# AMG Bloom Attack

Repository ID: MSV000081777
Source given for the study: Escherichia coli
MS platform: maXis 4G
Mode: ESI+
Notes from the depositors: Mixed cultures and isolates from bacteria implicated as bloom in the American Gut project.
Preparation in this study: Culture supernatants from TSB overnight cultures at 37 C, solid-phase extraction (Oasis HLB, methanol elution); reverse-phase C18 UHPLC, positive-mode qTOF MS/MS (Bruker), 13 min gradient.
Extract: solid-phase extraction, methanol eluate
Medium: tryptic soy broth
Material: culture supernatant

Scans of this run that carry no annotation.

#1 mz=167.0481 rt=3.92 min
84.9224 28
108.0439 5
120.0298 24
122.9924 8
125.0173 4
125.9339 6
139.0095 6
139.0300 6
139.0674 33
141.9759 8
143.9375 4
148.0304 5
149.0115 7
149.0453 5
149.9956 12
152.0004 8
152.0257 8
167.0512 100

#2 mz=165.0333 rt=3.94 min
84.9255 11
85.0403 10
93.0315 12
95.0064 7
116.9047 11
120.0315 14
121.9174 8
122.0343 18
122.9969 11
124.0400 11
125.0181 7
125.9993 14
131.9908 10
134.0239 8
135.0366 18
137.0361 10
139.0612 7
143.9366 27
145.0160 7
146.9855 13
147.0274 16
165.0335 100

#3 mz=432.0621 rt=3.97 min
91.0171 5
107.0421 10
110.9972 4
119.0357 100
120.0383 5
128.9959 8
135.0244 43
136.0304 8
147.0004 5
232.9842 7
281.0220 10
415.0400 12

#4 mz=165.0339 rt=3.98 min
84.9251 19
110.0390 11
119.0130 7
120.0342 7
122.0335 9
122.0485 9
123.0062 9
123.0357 6
125.9335 7
133.0199 8
135.0373 9
136.0393 15
139.0666 19
142.9032 7
147.0343 11
148.0361 8
149.0510 12
150.0159 7
165.0346 100

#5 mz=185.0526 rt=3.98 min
86.0597 84
112.0661 16
116.9070 18
117.9283 14
124.9891 22
144.0075 20
155.0259 34
156.0600 15
157.0542 21
159.9112 17
161.0024 26
163.0479 23
163.8768 20
164.0064 33
165.9727 28
173.0088 20
178.1535 26
179.9136 24
180.9523 24
181.0535 15
181.8748 16
185.0524 100

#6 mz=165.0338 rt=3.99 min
74.9381 8
84.9258 15
105.0360 8
120.0383 8
122.0316 14
123.0390 10
124.0443 8
130.0059 4
137.0457 6
139.0294 6
144.9171 4
147.0252 8
149.0552 7
165.0348 100

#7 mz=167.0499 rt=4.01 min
84.9250 38
95.0087 8
95.9974 15
103.0089 5
108.0245 13
120.0297 32
121.0158 11
121.0366 7
123.0354 13
123.9837 8
125.9362 14
126.0352 6
131.9927 15
139.0664 24
141.0432 7
143.0582 8
149.0424 24
156.8175 6
161.9395 11
165.0266 11
167.0488 100

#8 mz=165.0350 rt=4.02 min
84.9242 13
102.9295 11
106.9888 10
115.0287 12
121.0236 9
123.0358 10
126.0369 9
134.0300 16
135.0351 6
135.0559 10
138.0283 7
139.0674 6
147.0360 8
150.0155 9
153.0101 13
162.9986 8
165.0344 100

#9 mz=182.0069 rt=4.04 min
76.9402 8
85.0408 9
86.0629 10
94.9440 6
96.9311 6
110.0227 6
122.0382 12
125.0198 11
130.9092 7
135.0009 8
135.0379 10
139.0338 8
140.0075 9
148.9985 6
153.0762 27
154.0834 6
155.0977 6
157.0795 6
162.9958 10
164.0054 30
165.0331 7
182.0078 100

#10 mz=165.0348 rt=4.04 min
117.0096 9
120.0294 12
122.0303 14
123.0040 14
123.0398 12
123.9512 5
124.0362 8
130.9973 6
131.9911 8
135.0380 12
136.0396 7
137.0560 5
139.0318 5
139.0660 10
142.9906 8
143.9363 16
145.9868 8
147.0260 5
148.9991 6
161.0050 15
165.0355 100

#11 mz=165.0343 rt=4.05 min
83.0302 10
84.9246 15
97.9514 5
102.9265 6
110.9289 6
121.0238 5
121.0488 6
122.0303 12
123.9888 5
125.9360 7
132.0161 6
135.0310 14
136.0571 5
137.0538 11
139.0624 9
147.0370 10
154.9963 3
162.0314 7
165.0340 100

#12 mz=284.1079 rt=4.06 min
86.0608 70
87.0634 5
107.0417 10
132.0480 100
133.0498 11
135.0603 21
136.0640 4
153.0659 4
238.1181 7

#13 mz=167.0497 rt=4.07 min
84.9252 19
95.0469 11
96.9872 11
120.0304 9
121.0287 16
122.9958 13
125.9394 23
131.9422 13
137.0440 10
139.0644 13
140.0017 16
141.0423 12
143.9019 7
148.9628 9
149.0483 16
150.0319 9
152.0347 14
154.9843 5
161.9426 8
161.9700 6
165.0741 11
167.0525 100

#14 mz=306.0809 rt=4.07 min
81.0386 11
105.0262 6
110.0251 14
126.0400 7
134.9702 9
147.0327 10
148.0542 10
149.9985 13
152.9425 7
166.0259 11
179.0137 7
183.0416 8
190.8869 7
206.0147 6
210.1029 7
212.0659 7
239.0445 8
243.9160 16
256.0808 6
286.0804 12
304.0800 20
306.0844 100

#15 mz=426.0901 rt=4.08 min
254.1474 11
285.1280 100
286.1301 19
365.0656 8
426.0894 6

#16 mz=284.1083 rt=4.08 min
83.0496 9
86.0608 66
93.0325 13
107.0446 10
110.0288 4
126.0030 5
132.0488 100
135.0622 5
136.0643 7
171.0191 4
176.8898 5
212.1296 6
229.1223 9
238.1196 7

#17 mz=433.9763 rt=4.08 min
103.0062 5
197.0461 5
231.0022 4
242.9966 6
245.0049 7
254.9866 5
255.9966 4
256.9924 5
258.9938 4
268.9900 5
269.9973 5
271.0045 6
280.9820 5
281.9907 5
282.9933 8
285.9849 7
297.9729 5
360.0064 34
361.0080 13
387.9860 12
388.9901 11
433.9770 100

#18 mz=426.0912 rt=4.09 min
215.9785 5
254.1453 8
285.1295 100
286.1330 17
365.0619 10
408.0913 6
426.0907 7

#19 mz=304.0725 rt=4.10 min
104.0100 50
132.9782 26
149.9977 100
150.9974 7
155.0812 9
256.0889 23
304.0731 5

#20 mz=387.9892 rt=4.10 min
127.9965 9
155.9813 7
188.9941 4
203.9988 14
215.9953 10
230.9990 49
232.0059 97
233.0102 12
241.9880 8
242.9940 39
243.9962 9
270.9795 8
341.9784 6
342.9859 9
343.9846 8
357.9918 11
358.9955 8
360.0048 100
361.0070 26
362.0103 5
387.9887 92

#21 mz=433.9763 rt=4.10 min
103.0105 8
122.0621 5
203.9995 6
204.0448 5
206.0127 5
211.0549 5
213.0159 5
241.9832 11
242.9911 6
245.0165 4
263.0379 7
267.9887 4
269.9898 14
270.9963 10
273.0142 5
280.9855 7
342.9766 5
360.0026 26
361.0091 6
387.9919 17
388.9906 7
433.9756 100

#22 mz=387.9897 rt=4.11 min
127.9959 4
204.0013 4
215.9940 6
230.9991 17
232.0067 55
233.0096 12
242.9948 26
243.9981 6
270.9789 8
342.9824 7
357.9907 6
358.9969 4
360.0056 80
361.0102 18
362.0108 4
387.9900 100

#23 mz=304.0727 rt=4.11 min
95.0434 4
104.0097 42
132.9774 18
149.9976 100
151.0004 9
155.0792 8
256.0897 24

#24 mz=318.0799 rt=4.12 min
93.0321 5
120.0322 100
121.0336 8
130.9940 4
135.0596 12
166.0199 96
167.0217 6

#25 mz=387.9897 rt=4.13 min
127.9991 10
203.9981 10
205.0048 5
215.9958 10
217.0003 10
229.9936 4
231.0018 41
232.0066 100
233.0092 16
242.9934 25
243.9986 12
254.9854 5
270.9812 11
314.9764 4
342.9902 10
343.9869 8
356.9919 4
357.9927 11
358.9935 4
360.0070 80
361.0070 21
387.9893 78

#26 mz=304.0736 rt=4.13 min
76.8945 6
85.0681 7
95.0475 15
104.0104 33
120.0324 100
127.9981 9
132.9775 19
149.9971 57
150.0243 10
150.9980 9
151.0231 7
151.9893 9
155.0789 12
159.9651 7
166.0183 18
212.0643 6
256.0917 23
261.0291 8
272.0284 9
302.0605 7
302.1568 6
302.1924 9

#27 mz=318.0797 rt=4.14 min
84.9216 11
94.0428 8
107.0266 10
110.0321 10
113.0111 11
119.9628 10
120.0319 80
121.0327 19
130.9497 8
132.0256 11
135.0602 8
137.0921 9
146.0064 9
146.9556 8
147.0223 9
166.0189 100
186.0413 8
237.0273 11
272.0293 9
293.0268 9
308.9925 8
316.1958 9

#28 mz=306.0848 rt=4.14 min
104.0122 6
120.0321 77
130.9970 9
147.0122 11
155.0517 11
166.0185 100
166.1268 8
166.1574 5
166.9223 5
167.0225 20
174.9992 8
177.9849 8
186.8949 11
192.8381 9
206.9949 12
209.0797 8
222.0279 5
223.0209 5
270.9896 7
279.0150 11
294.9883 6
301.0178 8

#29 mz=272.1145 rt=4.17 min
85.0653 9
95.0432 13
118.0391 100
129.9831 8
133.0473 6
136.8777 9
136.9920 10
149.9960 12
179.9367 7
211.0567 17
212.0659 9
217.0193 6
226.1263 23
228.0505 11
233.0394 7
233.0670 7
238.1303 9
244.0036 9
248.0240 9
248.9778 7
257.0299 14
272.1147 16

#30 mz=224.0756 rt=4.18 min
78.9824 5
80.0147 6
84.0091 8
92.9494 8
120.0201 5
120.9263 5
127.0011 7
127.0191 10
130.0295 11
136.0639 13
139.0296 9
156.0284 6
176.9821 8
182.0466 51
183.0559 9
184.0499 6
184.9149 5
185.0533 6
189.0190 5
190.0228 7
209.9837 6
224.0764 100

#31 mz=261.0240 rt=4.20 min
86.0627 11
99.0293 16
107.0054 22
117.0190 10
119.0024 10
126.0313 10
127.0500 11
136.0080 11
136.0263 26
144.0244 100
154.0132 10
155.0237 16
164.9762 12
213.0062 12
214.9379 9
217.0026 30
218.0126 29
233.9905 11
245.0089 100
246.0134 28
248.0251 9
258.9779 10

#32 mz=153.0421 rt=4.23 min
83.0272 2
85.0658 2
110.0373 2
120.0242 2
123.0428 17
125.0598 2
125.9938 3
133.9573 2
135.0388 20
136.9972 2
138.0194 5
142.9458 1
153.0424 100

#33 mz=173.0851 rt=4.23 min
81.0330 12
83.0529 14
89.0266 25
103.0355 17
106.9759 9
111.0737 7
117.0454 19
118.9935 9
129.0449 5
129.9852 6
131.0534 6
133.8812 6
139.0017 9
149.9489 20
153.0673 4
160.1393 4
173.0852 100

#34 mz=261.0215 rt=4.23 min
91.0169 29
97.0009 11
107.0047 22
111.9900 8
123.0698 11
133.0404 9
135.9995 10
136.0225 40
139.0530 8
147.0145 10
148.9469 9
154.0128 8
155.0250 12
159.0788 9
194.9611 10
216.0334 12
218.0244 9
234.9938 8
239.0425 17
246.0452 8
249.0346 11
261.0202 100

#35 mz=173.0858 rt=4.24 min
75.0161 9
81.0357 6
83.0123 6
83.0515 8
85.0693 4
89.0240 71
95.0481 12
101.0215 5
103.0338 42
117.0454 11
117.9793 6
118.0504 4
121.0335 7
121.0549 4
132.0565 6
135.0614 14
136.0673 6
140.9936 5
149.0533 5
149.9559 4
153.0659 7
173.0850 100

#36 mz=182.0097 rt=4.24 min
81.0380 13
83.0480 11
86.0607 8
118.0178 8
123.0433 7
127.0707 10
135.0213 9
138.0074 14
140.0151 20
146.0256 11
153.0401 21
153.0796 40
154.9863 8
155.0563 15
156.0210 11
156.0650 13
162.9970 7
164.0036 6
167.0163 12
168.9258 6
177.0543 13
182.0075 100

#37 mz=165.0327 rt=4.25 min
84.9240 61
85.0674 39
91.0154 36
107.0188 31
110.0335 27
122.0361 100
123.0473 27
125.0249 38
130.0180 26
135.0399 37
143.9419 21
147.0320 58
148.0410 19
161.0120 33

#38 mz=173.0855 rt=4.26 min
81.0327 13
85.0638 17
89.0231 72
94.0371 8
95.0477 20
97.9500 7
99.0418 7
101.0181 20
102.0203 7
103.0328 67
107.0269 9
108.9165 7
115.0293 11
117.0455 14
121.0376 8
131.0564 7
131.8785 8
133.8994 9
135.0481 15
145.0683 9
149.8821 11
173.0830 100

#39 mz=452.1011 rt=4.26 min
197.9747 4
215.9783 10
237.1285 4
280.1566 12
311.1365 100
312.1397 18
313.1430 5
391.0702 6
452.1038 7

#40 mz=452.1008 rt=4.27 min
154.9497 5
215.9783 6
280.1546 13
311.1373 100
312.1396 20
391.0718 6
434.1009 7
452.1013 8

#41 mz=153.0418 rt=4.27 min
77.9730 4
95.0097 4
109.9701 6
117.9626 8
122.0279 4
122.0451 7
123.0445 23
124.0422 3
130.9481 4
135.0409 39
136.0396 7
139.0241 4
153.0425 100

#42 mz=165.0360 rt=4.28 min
102.9286 9
118.0173 11
120.0309 17
120.0431 15
121.0315 10
122.0349 47
123.0421 40
124.0392 23
134.0318 13
135.0346 15
137.0534 10
138.9795 9
139.0668 18
146.9856 9
147.0351 29
165.0371 100

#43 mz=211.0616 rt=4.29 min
82.0266 1
86.0623 10
87.0747 1
97.0262 1
97.9509 1
98.0217 2
114.0448 2
138.0735 3
139.0735 1
141.0560 1
153.9786 1
154.0144 3
155.0176 1
155.0965 1
156.1027 1
165.0421 1
176.9857 1
180.1965 1
183.0793 6
187.0219 1
189.0084 1
211.0616 100

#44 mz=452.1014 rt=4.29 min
95.0480 5
154.9507 6
215.9791 11
280.1556 11
311.1377 100
312.1407 19
391.0754 5
434.0943 6
452.1024 9

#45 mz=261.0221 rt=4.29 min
120.0300 14
129.0498 9
136.0214 34
146.9841 9
152.9527 5
154.0109 13
165.0680 10
182.0147 7
196.1008 8
219.0164 24
219.9189 6
237.0302 6
261.0249 100

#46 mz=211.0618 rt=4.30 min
84.0436 1
86.0614 14
98.0193 5
114.0497 2
122.0312 1
126.0298 1
137.0167 1
138.0745 3
139.0841 1
154.0143 3
155.0153 1
155.0938 2
171.0452 1
183.0765 5
195.0335 1
206.0428 1
211.0621 100

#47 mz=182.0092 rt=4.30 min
84.9258 12
97.0363 9
102.9816 13
110.0234 12
110.0662 13
110.9990 12
113.0282 9
118.0192 12
122.0294 19
135.0385 20
138.0237 8
140.0145 19
140.8954 12
147.0286 8
153.0438 16
153.0786 25
156.0769 11
158.8807 9
163.0092 8
164.0024 15
165.0372 18
182.0113 100

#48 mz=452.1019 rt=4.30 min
143.0848 6
148.9529 7
208.0029 5
215.9864 8
237.1299 9
248.0028 5
256.0126 6
266.9477 6
267.0505 6
271.9707 6
273.0328 6
280.1385 6
280.1679 16
291.0112 9
303.0020 6
311.1365 100
348.8573 7
364.3458 7
433.9678 7
435.1007 8
435.1282 7
452.0987 18

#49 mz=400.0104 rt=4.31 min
116.0057 3
183.0198 3
203.9962 3
209.0292 3
218.0091 4
245.0037 3
254.9904 3
255.9989 4
257.0035 5
258.0006 6
269.9988 12
271.0056 7
282.9782 3
284.0072 27
284.9778 4
285.0127 7
296.0023 3
311.0161 4
354.0255 10
355.0280 5
376.8687 4
400.0117 100

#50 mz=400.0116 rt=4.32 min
88.0095 4
155.0142 4
166.9893 4
215.9956 10
227.9714 5
230.9975 12
254.9982 6
257.0060 14
258.0021 7
260.0066 5
271.0014 5
272.0169 5
281.9917 5
282.9980 7
284.0074 36
285.0070 13
297.0877 5
297.9711 5
311.9919 5
326.0397 5
354.0265 29
400.0107 100

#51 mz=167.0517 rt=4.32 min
79.0103 6
84.9266 28
86.0612 7
88.9957 9
93.0220 8
104.0033 11
109.0331 8
113.0612 7
122.0585 5
123.0476 6
125.9376 12
126.9018 8
134.0289 6
137.0583 8
138.0266 7
139.0273 13
139.0694 25
145.0040 9
146.0150 9
149.0519 5
161.9451 7
167.0537 100

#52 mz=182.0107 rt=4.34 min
86.0597 9
98.0228 7
116.0252 7
125.9794 9
126.9639 13
127.0721 15
136.0650 13
137.0287 10
138.0121 19
140.0172 9
147.0283 6
151.0282 8
153.0720 12
155.0557 20
156.0842 6
159.9819 10
161.1192 7
164.0075 12
165.0478 8
168.9924 12
173.0050 8
182.0097 100

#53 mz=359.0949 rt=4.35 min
106.0098 11
115.0122 10
120.0276 10
130.0115 18
130.0355 12
142.0048 15
143.9871 12
144.0236 21
145.9996 30
156.9970 17
159.0255 54
160.8738 9
187.9977 100
189.0047 29
205.0189 37
207.0860 14
234.9811 10
301.0328 11
312.9716 12
313.0999 23
330.4030 11
357.0088 15

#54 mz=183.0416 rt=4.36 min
76.8948 14
86.0604 21
99.0155 17
109.0297 23
112.0207 19
121.0237 19
123.0431 38
123.9866 23
127.0423 17
127.0749 17
133.9299 18
139.0337 15
140.0185 46
148.9002 30
153.0414 14
155.0552 54
156.0732 34
158.0111 17
164.0086 30
170.9987 24
179.9136 23
183.0442 100

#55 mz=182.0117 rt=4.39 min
83.0316 8
85.0427 7
86.0632 15
88.8970 7
90.9140 10
114.9864 7
121.0291 8
123.0464 18
131.0119 7
133.0332 8
138.0120 20
150.9571 7
153.0492 13
153.0799 29
155.0556 20
159.9912 8
162.9830 8
164.0093 19
165.0066 8
166.9236 10
182.0084 100

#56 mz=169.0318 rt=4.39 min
108.0045 7
113.0646 6
132.9990 7
137.0232 5
141.0490 12
151.9756 8
154.0029 8
169.0323 100

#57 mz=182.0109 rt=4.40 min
84.0481 8
86.0557 7
97.0351 6
99.0165 10
109.0409 8
123.0457 11
125.0677 7
136.0591 7
137.0459 7
139.0334 7
140.0161 6
140.8942 8
147.0367 7
148.9699 7
152.0392 10
153.0805 17
154.0845 6
155.0603 13
164.0166 10
168.9898 6
172.8338 8
182.0125 100

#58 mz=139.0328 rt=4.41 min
80.0135 3
96.0295 2
108.0253 2
109.0352 11
111.0111 3
113.0639 3
119.9953 2
120.9888 2
121.0285 36
122.0293 2
139.0332 100

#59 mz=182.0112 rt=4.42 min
121.0464 10
123.0429 10
125.0247 14
127.0785 7
136.0251 9
147.0049 9
147.0330 10
153.0428 18
153.0820 20
154.0191 5
155.0589 3
156.0133 9
156.0868 6
164.0078 10
165.0312 8
182.0121 100

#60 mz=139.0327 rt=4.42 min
96.0309 4
96.0468 2
108.0147 2
109.0316 11
111.0107 8
121.0300 37
122.0331 4
139.0334 100
